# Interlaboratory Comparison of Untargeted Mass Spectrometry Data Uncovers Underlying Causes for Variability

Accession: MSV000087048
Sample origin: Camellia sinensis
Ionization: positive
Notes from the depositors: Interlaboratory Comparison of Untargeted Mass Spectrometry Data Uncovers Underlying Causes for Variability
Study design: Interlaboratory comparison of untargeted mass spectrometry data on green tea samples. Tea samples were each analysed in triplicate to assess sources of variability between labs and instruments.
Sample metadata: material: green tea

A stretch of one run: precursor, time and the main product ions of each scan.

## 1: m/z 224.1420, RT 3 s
| m/z | rel. int. |
|---|---|
| 79.055 | 7 |
| 93.070 | 31 |
| 97.970 | 11 |
| 101.950 | 13 |
| 121.065 | 30 |
| 141.958 | 6 |
| 165.055 | 100 |
| 166.058 | 9 |
| 167.916 | 4 |
| 182.963 | 5 |

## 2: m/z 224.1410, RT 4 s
| m/z | rel. int. |
|---|---|
| 79.051 | 5 |
| 79.058 | 5 |
| 93.070 | 33 |
| 97.970 | 8 |
| 101.952 | 7 |
| 119.049 | 5 |
| 121.065 | 27 |
| 141.960 | 4 |
| 165.055 | 100 |
| 166.060 | 13 |

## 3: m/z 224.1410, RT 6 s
| m/z | rel. int. |
|---|---|
| 79.055 | 6 |
| 93.070 | 30 |
| 97.969 | 8 |
| 101.950 | 8 |
| 121.066 | 22 |
| 138.975 | 4 |
| 141.961 | 5 |
| 165.055 | 100 |
| 166.058 | 9 |
| 167.915 | 5 |

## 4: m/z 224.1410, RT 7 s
| m/z | rel. int. |
|---|---|
| 58.065 | 6 |
| 79.053 | 10 |
| 91.057 | 4 |
| 93.071 | 30 |
| 97.970 | 13 |
| 101.951 | 12 |
| 121.066 | 35 |
| 141.960 | 7 |
| 165.055 | 100 |
| 166.061 | 10 |

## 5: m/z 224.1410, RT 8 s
| m/z | rel. int. |
|---|---|
| 58.065 | 4 |
| 79.054 | 6 |
| 93.070 | 29 |
| 94.074 | 3 |
| 97.970 | 7 |
| 101.951 | 8 |
| 121.066 | 24 |
| 141.960 | 3 |
| 165.055 | 100 |
| 166.056 | 9 |

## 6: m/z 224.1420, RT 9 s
| m/z | rel. int. |
|---|---|
| 58.067 | 4 |
| 79.054 | 8 |
| 93.071 | 25 |
| 97.968 | 6 |
| 101.951 | 11 |
| 121.065 | 26 |
| 141.962 | 7 |
| 165.055 | 100 |
| 166.058 | 10 |
| 167.915 | 4 |

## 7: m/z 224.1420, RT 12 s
| m/z | rel. int. |
|---|---|
| 79.054 | 12 |
| 91.055 | 4 |
| 93.071 | 38 |
| 97.968 | 9 |
| 101.952 | 8 |
| 119.052 | 4 |
| 121.066 | 34 |
| 165.055 | 100 |
| 166.059 | 10 |
| 167.913 | 4 |

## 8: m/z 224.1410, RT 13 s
| m/z | rel. int. |
|---|---|
| 79.055 | 6 |
| 93.071 | 34 |
| 97.970 | 11 |
| 101.952 | 10 |
| 119.050 | 6 |
| 121.065 | 27 |
| 141.960 | 7 |
| 165.056 | 100 |
| 166.055 | 8 |
| 182.963 | 4 |

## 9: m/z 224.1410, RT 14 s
| m/z | rel. int. |
|---|---|
| 58.065 | 4 |
| 79.055 | 9 |
| 91.055 | 4 |
| 93.070 | 28 |
| 97.971 | 5 |
| 101.950 | 7 |
| 119.048 | 4 |
| 121.066 | 25 |
| 165.055 | 100 |
| 166.057 | 9 |

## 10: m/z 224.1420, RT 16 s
| m/z | rel. int. |
|---|---|
| 79.055 | 9 |
| 93.070 | 31 |
| 97.969 | 10 |
| 101.949 | 8 |
| 119.050 | 6 |
| 121.066 | 31 |
| 141.960 | 7 |
| 165.055 | 100 |
| 166.057 | 13 |
| 167.915 | 4 |

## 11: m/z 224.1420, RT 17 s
| m/z | rel. int. |
|---|---|
| 79.055 | 10 |
| 93.070 | 42 |
| 97.969 | 10 |
| 101.951 | 13 |
| 119.049 | 6 |
| 121.065 | 39 |
| 141.960 | 9 |
| 165.055 | 100 |
| 166.059 | 12 |
| 167.915 | 6 |

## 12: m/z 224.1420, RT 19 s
| m/z | rel. int. |
|---|---|
| 58.067 | 4 |
| 79.055 | 9 |
| 91.053 | 4 |
| 93.070 | 38 |
| 97.971 | 9 |
| 101.950 | 7 |
| 121.066 | 25 |
| 141.959 | 9 |
| 165.055 | 100 |
| 166.056 | 10 |

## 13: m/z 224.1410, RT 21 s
| m/z | rel. int. |
|---|---|
| 58.065 | 5 |
| 79.055 | 8 |
| 93.070 | 34 |
| 97.968 | 11 |
| 101.950 | 8 |
| 119.050 | 4 |
| 121.065 | 30 |
| 122.067 | 4 |
| 165.055 | 100 |
| 166.059 | 11 |

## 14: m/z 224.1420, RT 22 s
| m/z | rel. int. |
|---|---|
| 91.055 | 4 |
| 93.070 | 32 |
| 101.950 | 4 |
| 121.067 | 28 |
| 138.969 | 4 |
| 141.960 | 3 |
| 165.056 | 100 |
| 166.058 | 6 |
| 166.961 | 11 |
| 182.963 | 4 |

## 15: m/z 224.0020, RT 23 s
| m/z | rel. int. |
|---|---|
| 79.056 | 12 |
| 93.070 | 36 |
| 94.074 | 6 |
| 121.065 | 36 |
| 138.913 | 9 |
| 138.974 | 5 |
| 165.055 | 100 |
| 166.059 | 6 |
| 182.903 | 41 |
| 182.965 | 8 |

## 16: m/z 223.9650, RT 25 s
| m/z | rel. int. |
|---|---|
| 60.079 | 2 |
| 79.055 | 10 |
| 91.055 | 4 |
| 93.071 | 45 |
| 94.073 | 6 |
| 119.050 | 2 |
| 121.066 | 34 |
| 122.070 | 3 |
| 165.056 | 100 |
| 166.060 | 14 |

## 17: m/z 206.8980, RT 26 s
| m/z | rel. int. |
|---|---|
| 58.063 | 3 |
| 88.076 | 3 |
| 100.080 | 2 |
| 112.078 | 2 |
| 122.925 | 16 |
| 124.924 | 2 |
| 172.097 | 20 |
| 188.089 | 2 |
| 190.108 | 100 |
| 191.112 | 9 |

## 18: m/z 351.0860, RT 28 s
| m/z | rel. int. |
|---|---|
| 128.071 | 18 |
| 174.077 | 43 |
| 208.061 | 52 |
| 238.070 | 28 |
| 256.081 | 22 |
| 269.114 | 95 |
| 281.115 | 19 |
| 299.125 | 17 |
| 317.134 | 100 |
| 335.145 | 26 |

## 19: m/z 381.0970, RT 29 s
| m/z | rel. int. |
|---|---|
| 201.017 | 100 |
| 219.027 | 86 |

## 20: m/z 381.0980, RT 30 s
| m/z | rel. int. |
|---|---|
| 201.017 | 100 |
| 219.027 | 87 |
| 221.026 | 18 |
| 287.068 | 19 |

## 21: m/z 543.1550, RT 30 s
| m/z | rel. int. |
|---|---|
| 145.048 | 12 |
| 202.071 | 8 |
| 276.998 | 9 |
| 352.047 | 16 |
| 363.067 | 8 |
| 381.080 | 100 |
| 382.017 | 8 |
| 382.090 | 8 |
| 383.074 | 10 |
| 397.045 | 11 |

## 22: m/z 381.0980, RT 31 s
| m/z | rel. int. |
|---|---|
| 201.017 | 100 |
| 219.028 | 100 |
| 245.981 | 17 |
| 246.997 | 24 |
| 288.988 | 16 |

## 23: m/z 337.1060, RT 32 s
| m/z | rel. int. |
|---|---|
| 114.092 | 12 |
| 158.082 | 69 |
| 208.061 | 48 |
| 238.071 | 24 |
| 253.118 | 77 |
| 256.082 | 26 |
| 283.129 | 13 |
| 301.140 | 100 |
| 302.143 | 17 |
| 319.150 | 18 |

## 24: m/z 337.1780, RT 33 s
| m/z | rel. int. |
|---|---|
| 158.082 | 72 |
| 208.061 | 55 |
| 238.072 | 26 |
| 253.119 | 87 |
| 254.121 | 14 |
| 256.082 | 25 |
| 283.130 | 15 |
| 301.140 | 100 |
| 302.142 | 16 |
| 319.150 | 18 |

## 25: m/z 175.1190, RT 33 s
| m/z | rel. int. |
|---|---|
| 84.045 | 33 |
| 85.048 | 2 |
| 107.000 | 2 |
| 116.006 | 2 |
| 129.103 | 25 |
| 130.051 | 16 |
| 130.087 | 4 |
| 158.082 | 100 |
| 158.118 | 2 |
| 159.085 | 9 |

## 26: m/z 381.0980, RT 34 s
| m/z | rel. int. |
|---|---|
| 150.953 | 46 |
| 201.016 | 93 |
| 201.961 | 25 |
| 206.041 | 24 |
| 219.026 | 100 |
| 221.021 | 26 |
| 226.984 | 41 |
| 270.974 | 47 |
| 288.982 | 64 |
| 306.991 | 68 |

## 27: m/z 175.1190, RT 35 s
| m/z | rel. int. |
|---|---|
| 84.045 | 33 |
| 97.994 | 3 |
| 102.056 | 2 |
| 107.001 | 6 |
| 116.006 | 4 |
| 129.103 | 24 |
| 130.051 | 16 |
| 130.089 | 4 |
| 158.082 | 100 |
| 159.086 | 9 |

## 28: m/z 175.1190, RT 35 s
| m/z | rel. int. |
|---|---|
| 84.045 | 34 |
| 97.995 | 5 |
| 107.001 | 8 |
| 116.005 | 7 |
| 129.103 | 26 |
| 130.050 | 18 |
| 130.087 | 3 |
| 137.002 | 3 |
| 158.082 | 100 |
| 159.084 | 11 |

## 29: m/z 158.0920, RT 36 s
| m/z | rel. int. |
|---|---|
| 84.045 | 14 |
| 85.029 | 40 |
| 86.004 | 14 |
| 97.995 | 51 |
| 107.000 | 100 |
| 107.999 | 15 |
| 111.092 | 23 |
| 116.006 | 59 |
| 130.050 | 19 |
| 130.087 | 63 |

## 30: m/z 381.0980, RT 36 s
| m/z | rel. int. |
|---|---|
| 150.952 | 53 |
| 191.957 | 27 |
| 201.016 | 29 |
| 214.982 | 15 |
| 219.028 | 24 |
| 226.984 | 61 |
| 252.827 | 12 |
| 270.973 | 93 |
| 288.981 | 100 |
| 306.992 | 67 |

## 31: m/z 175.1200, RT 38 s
| m/z | rel. int. |
|---|---|
| 84.045 | 35 |
| 97.994 | 14 |
| 107.001 | 29 |
| 107.999 | 6 |
| 116.006 | 28 |
| 129.103 | 26 |
| 130.051 | 18 |
| 137.003 | 8 |
| 158.082 | 100 |
| 159.085 | 8 |

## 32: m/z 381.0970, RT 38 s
| m/z | rel. int. |
|---|---|
| 150.951 | 46 |
| 191.953 | 45 |
| 201.009 | 18 |
| 219.032 | 25 |
| 226.985 | 44 |
| 241.986 | 17 |
| 270.977 | 87 |
| 286.986 | 18 |
| 288.983 | 47 |
| 306.994 | 100 |

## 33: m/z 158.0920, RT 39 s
| m/z | rel. int. |
|---|---|
| 76.998 | 9 |
| 85.029 | 6 |
| 86.005 | 11 |
| 97.995 | 28 |
| 107.001 | 49 |
| 107.998 | 9 |
| 111.093 | 100 |
| 112.095 | 11 |
| 116.006 | 36 |
| 130.086 | 8 |

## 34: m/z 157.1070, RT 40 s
| m/z | rel. int. |
|---|---|
| 76.999 | 13 |
| 79.021 | 7 |
| 86.005 | 13 |
| 97.995 | 47 |
| 107.001 | 83 |
| 107.998 | 11 |
| 111.092 | 100 |
| 116.006 | 54 |
| 117.004 | 8 |
| 130.087 | 10 |

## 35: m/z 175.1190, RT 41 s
| m/z | rel. int. |
|---|---|
| 84.045 | 33 |
| 102.055 | 2 |
| 107.001 | 4 |
| 116.007 | 3 |
| 129.103 | 23 |
| 130.051 | 16 |
| 130.086 | 4 |
| 158.082 | 100 |
| 158.117 | 2 |
| 159.085 | 10 |

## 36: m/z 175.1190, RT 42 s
| m/z | rel. int. |
|---|---|
| 84.045 | 34 |
| 85.048 | 2 |
| 102.056 | 2 |
| 129.103 | 24 |
| 130.051 | 17 |
| 130.086 | 4 |
| 130.107 | 2 |
| 158.082 | 100 |
| 158.119 | 5 |
| 159.085 | 10 |

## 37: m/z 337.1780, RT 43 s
| m/z | rel. int. |
|---|---|
| 158.082 | 64 |
| 208.061 | 53 |
| 238.072 | 25 |
| 253.119 | 85 |
| 254.122 | 13 |
| 256.082 | 24 |
| 283.130 | 15 |
| 301.140 | 100 |
| 302.143 | 16 |
| 319.151 | 18 |

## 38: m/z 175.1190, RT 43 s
| m/z | rel. int. |
|---|---|
| 84.045 | 33 |
| 102.055 | 2 |
| 107.001 | 2 |
| 116.007 | 2 |
| 129.103 | 23 |
| 130.051 | 16 |
| 130.087 | 3 |
| 130.108 | 2 |
| 158.082 | 100 |
| 159.085 | 8 |

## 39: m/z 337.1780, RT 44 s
| m/z | rel. int. |
|---|---|
| 158.082 | 63 |
| 208.061 | 51 |
| 238.071 | 24 |
| 253.119 | 87 |
| 254.121 | 14 |
| 256.082 | 26 |
| 283.129 | 15 |
| 301.140 | 100 |
| 302.143 | 15 |
| 319.150 | 18 |

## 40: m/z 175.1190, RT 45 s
| m/z | rel. int. |
|---|---|
| 84.045 | 32 |
| 97.994 | 4 |
| 107.000 | 9 |
| 116.006 | 7 |
| 129.103 | 27 |
| 130.050 | 20 |
| 130.087 | 4 |
| 137.003 | 3 |
| 158.082 | 100 |
| 159.085 | 8 |

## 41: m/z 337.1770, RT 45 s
| m/z | rel. int. |
|---|---|
| 158.082 | 60 |
| 208.061 | 52 |
| 238.071 | 27 |
| 253.119 | 84 |
| 254.121 | 12 |
| 256.082 | 23 |
| 283.130 | 15 |
| 301.139 | 100 |
| 302.143 | 17 |
| 319.150 | 18 |

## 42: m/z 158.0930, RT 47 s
| m/z | rel. int. |
|---|---|
| 72.045 | 14 |
| 77.000 | 21 |
| 85.029 | 48 |
| 86.004 | 25 |
| 97.995 | 48 |
| 107.001 | 100 |
| 107.998 | 17 |
| 116.006 | 85 |
| 130.066 | 17 |
| 130.086 | 44 |

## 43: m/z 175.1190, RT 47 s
| m/z | rel. int. |
|---|---|
| 84.045 | 36 |
| 97.995 | 8 |
| 107.000 | 16 |
| 116.006 | 11 |
| 129.102 | 26 |
| 130.050 | 20 |
| 130.087 | 6 |
| 137.002 | 4 |
| 158.082 | 100 |
| 159.085 | 11 |

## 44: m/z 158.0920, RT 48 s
| m/z | rel. int. |
|---|---|
| 77.000 | 14 |
| 85.028 | 20 |
| 86.004 | 27 |
| 97.969 | 15 |
| 97.995 | 44 |
| 107.002 | 100 |
| 107.999 | 15 |
| 116.006 | 85 |
| 130.088 | 33 |
| 142.085 | 15 |

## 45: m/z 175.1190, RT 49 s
| m/z | rel. int. |
|---|---|
| 84.045 | 28 |
| 97.995 | 12 |
| 107.001 | 27 |
| 116.006 | 22 |
| 129.103 | 19 |
| 130.050 | 15 |
| 130.085 | 5 |
| 137.004 | 5 |
| 158.081 | 100 |
| 159.086 | 11 |

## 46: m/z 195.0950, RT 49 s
| m/z | rel. int. |
|---|---|
| 110.072 | 10 |
| 113.964 | 16 |
| 115.938 | 12 |
| 118.926 | 33 |
| 133.949 | 46 |
| 134.955 | 27 |
| 135.044 | 13 |
| 138.067 | 100 |
| 156.066 | 10 |
| 171.088 | 42 |

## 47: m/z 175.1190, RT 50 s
| m/z | rel. int. |
|---|---|
| 84.045 | 26 |
| 97.995 | 16 |
| 107.001 | 33 |
| 116.006 | 26 |
| 129.103 | 26 |
| 130.049 | 17 |
| 130.086 | 10 |
| 134.957 | 9 |
| 158.082 | 100 |
| 159.085 | 10 |

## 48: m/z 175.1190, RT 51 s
| m/z | rel. int. |
|---|---|
| 84.044 | 27 |
| 86.003 | 9 |
| 97.995 | 22 |
| 107.000 | 33 |
| 116.007 | 31 |
| 129.103 | 20 |
| 130.050 | 10 |
| 134.957 | 11 |
| 137.002 | 9 |
| 158.082 | 100 |

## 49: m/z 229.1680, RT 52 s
| m/z | rel. int. |
|---|---|
| 70.064 | 6 |
| 112.076 | 7 |
| 132.942 | 9 |
| 142.088 | 22 |
| 150.952 | 100 |
| 152.950 | 14 |
| 158.082 | 19 |
| 170.083 | 8 |
| 180.944 | 12 |
| 186.083 | 11 |

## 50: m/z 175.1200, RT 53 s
| m/z | rel. int. |
|---|---|
| 84.044 | 31 |
| 97.995 | 29 |
| 107.001 | 47 |
| 116.006 | 28 |
| 129.104 | 21 |
| 130.050 | 20 |
| 134.957 | 11 |
| 137.003 | 9 |
| 158.082 | 100 |
| 159.085 | 7 |

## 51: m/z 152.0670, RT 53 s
| m/z | rel. int. |
|---|---|
| 72.937 | 30 |
| 110.035 | 20 |
| 110.042 | 8 |
| 111.969 | 5 |
| 113.964 | 74 |
| 132.939 | 3 |
| 135.030 | 100 |
| 136.014 | 4 |
| 136.033 | 9 |
| 136.078 | 5 |

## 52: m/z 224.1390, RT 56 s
| m/z | rel. int. |
|---|---|
| 58.065 | 4 |
| 79.056 | 5 |
| 93.070 | 29 |
| 97.972 | 6 |
| 101.949 | 6 |
| 121.066 | 37 |
| 141.960 | 4 |
| 148.957 | 6 |
| 165.056 | 100 |
| 166.058 | 11 |

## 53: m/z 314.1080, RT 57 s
| m/z | rel. int. |
|---|---|
| 97.029 | 40 |
| 136.063 | 100 |
| 137.064 | 8 |
| 143.017 | 4 |
| 161.028 | 4 |
| 164.058 | 5 |
| 178.073 | 4 |
| 179.038 | 4 |
| 250.093 | 3 |
| 296.081 | 8 |

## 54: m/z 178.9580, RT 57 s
| m/z | rel. int. |
|---|---|
| 97.969 | 100 |
| 97.995 | 27 |
| 100.932 | 11 |
| 107.000 | 66 |
| 116.005 | 32 |
| 117.004 | 19 |
| 120.992 | 13 |
| 134.957 | 36 |
| 139.000 | 61 |
| 141.959 | 34 |

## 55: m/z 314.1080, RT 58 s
| m/z | rel. int. |
|---|---|
| 97.029 | 38 |
| 136.063 | 100 |
| 137.063 | 7 |
| 143.016 | 3 |
| 153.019 | 12 |
| 161.027 | 3 |
| 164.058 | 5 |
| 178.073 | 5 |
| 179.038 | 4 |
| 296.079 | 6 |

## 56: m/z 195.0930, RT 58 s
| m/z | rel. int. |
|---|---|
| 72.937 | 8 |
| 113.940 | 5 |
| 113.964 | 10 |
| 115.941 | 12 |
| 118.924 | 32 |
| 133.949 | 45 |
| 134.957 | 25 |
| 135.042 | 6 |
| 136.932 | 4 |
| 138.067 | 100 |

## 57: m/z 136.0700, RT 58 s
| m/z | rel. int. |
|---|---|
| 76.998 | 21 |
| 86.004 | 39 |
| 96.961 | 36 |
| 97.996 | 29 |
| 98.962 | 100 |
| 98.988 | 16 |
| 107.001 | 85 |
| 116.005 | 97 |
| 119.036 | 15 |
| 122.034 | 18 |

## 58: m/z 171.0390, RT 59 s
| m/z | rel. int. |
|---|---|
| 89.941 | 50 |
| 96.962 | 57 |
| 107.014 | 35 |
| 109.029 | 68 |
| 112.956 | 67 |
| 127.040 | 56 |
| 128.951 | 43 |
| 130.967 | 64 |
| 153.019 | 100 |
| 158.082 | 35 |

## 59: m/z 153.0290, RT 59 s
| m/z | rel. int. |
|---|---|
| 72.938 | 42 |
| 79.018 | 30 |
| 97.028 | 8 |
| 107.013 | 7 |
| 111.966 | 7 |
| 113.964 | 100 |
| 114.963 | 5 |
| 125.024 | 84 |
| 135.031 | 11 |
| 143.037 | 5 |

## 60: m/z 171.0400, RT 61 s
| m/z | rel. int. |
|---|---|
| 81.034 | 17 |
| 96.962 | 8 |
| 107.013 | 34 |
| 109.029 | 61 |
| 125.024 | 35 |
| 127.040 | 54 |
| 135.009 | 10 |
| 153.019 | 100 |
| 154.022 | 7 |
| 158.080 | 8 |
